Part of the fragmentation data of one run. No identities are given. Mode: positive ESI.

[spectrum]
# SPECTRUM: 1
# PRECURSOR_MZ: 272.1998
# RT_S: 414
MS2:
159.0658(20), 160.0739(7), 162.0563(6), 172.0738(24), 173.0764(17),
174.0524(11), 175.0600(17), 183.0895(5), 184.0735(25), 185.0836(34),
186.0940(6), 215.0899(8), 270.1850(27), 272.1973(100)

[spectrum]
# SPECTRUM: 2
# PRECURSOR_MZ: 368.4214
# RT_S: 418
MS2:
70.0618(9), 97.0982(8), 211.2001(8), 213.0103(8), 226.1664(6),
368.4237(100)

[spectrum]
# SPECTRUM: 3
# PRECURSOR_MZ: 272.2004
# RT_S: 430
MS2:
130.0684(10), 159.0677(29), 160.0719(8), 168.0919(7), 172.0707(16),
173.0814(9), 175.0647(23), 176.0682(5), 184.0757(28), 185.0782(9),
186.0855(8), 187.0955(14), 188.0732(5), 189.0798(7), 198.1061(4),
256.1233(8), 270.1816(56), 272.2016(100)

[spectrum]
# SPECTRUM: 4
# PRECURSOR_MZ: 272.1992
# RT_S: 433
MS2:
146.0570(8), 158.0568(12), 159.0699(41), 160.0665(8), 169.0933(8),
172.0759(19), 173.0785(14), 182.0986(6), 184.0755(21), 185.0794(20),
186.0800(10), 198.1024(5), 199.0958(6), 270.1859(42), 272.1959(100)

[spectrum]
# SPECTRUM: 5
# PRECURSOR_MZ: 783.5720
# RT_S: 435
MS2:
189.0150(4), 301.1408(5), 391.2787(21), 392.2757(6), 393.2938(100),
394.2950(23), 413.2625(74), 414.2709(18)

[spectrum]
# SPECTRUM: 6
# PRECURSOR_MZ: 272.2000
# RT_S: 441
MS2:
159.0650(19), 160.0719(6), 161.0760(4), 162.0564(5), 172.0771(13),
173.0912(6), 177.0675(3), 184.0770(20), 185.0828(13), 186.0880(10),
203.0908(4), 243.0739(3), 270.1826(29), 272.1996(100)

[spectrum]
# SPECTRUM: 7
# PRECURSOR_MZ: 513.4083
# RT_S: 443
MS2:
123.1173(6), 219.2227(6), 258.1516(14), 259.2444(5), 260.1587(5),
274.1980(7), 288.2033(8), 500.7163(4), 510.3264(9), 511.3730(12),
513.4088(100)

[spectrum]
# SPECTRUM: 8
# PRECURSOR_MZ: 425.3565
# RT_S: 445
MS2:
98.0994(7), 137.1307(6), 163.1047(6), 192.1685(8), 219.1755(8),
339.2717(6), 407.3038(5), 423.3274(14), 425.3537(100)

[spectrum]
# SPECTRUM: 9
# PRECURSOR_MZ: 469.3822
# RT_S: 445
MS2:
83.0849(3), 109.0987(4), 151.1068(3), 172.1152(3), 212.0531(4),
217.1983(5), 382.3308(5), 394.3514(3), 450.4012(3), 467.3483(6),
469.3816(100)

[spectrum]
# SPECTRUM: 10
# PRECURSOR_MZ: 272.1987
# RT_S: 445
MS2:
158.0566(6), 159.0692(12), 160.0752(10), 168.0926(7), 172.0710(28),
175.0603(11), 176.0680(5), 184.0751(67), 185.0953(13), 186.0778(8),
188.0696(4), 198.0984(6), 200.1017(9), 270.1827(42), 270.2897(6),
272.2022(100)

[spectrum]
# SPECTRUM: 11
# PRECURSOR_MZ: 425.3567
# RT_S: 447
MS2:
148.1133(5), 227.1839(5), 375.3097(7), 391.2588(8), 407.3069(14),
408.3022(7), 423.3243(100), 425.3565(71)

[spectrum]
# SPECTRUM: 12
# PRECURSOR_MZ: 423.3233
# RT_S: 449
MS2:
149.0183(2), 174.0526(2), 197.0952(2), 339.2369(1), 351.2338(2),
365.2399(3), 375.2108(1), 377.2761(1), 378.2542(1), 391.2630(3),
393.2704(1), 407.2968(12), 408.2997(4), 409.2878(1), 420.3353(1),
421.3421(2), 423.3225(100)

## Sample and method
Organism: Pseudomonas aeruginosa
Mass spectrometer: microTOF LC
Preparation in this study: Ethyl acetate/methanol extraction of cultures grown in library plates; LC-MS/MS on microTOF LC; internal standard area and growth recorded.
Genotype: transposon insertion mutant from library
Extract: ethyl acetate/methanol
Strain: PA14
Dataset: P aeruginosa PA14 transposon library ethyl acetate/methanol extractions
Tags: proteomics
Accession: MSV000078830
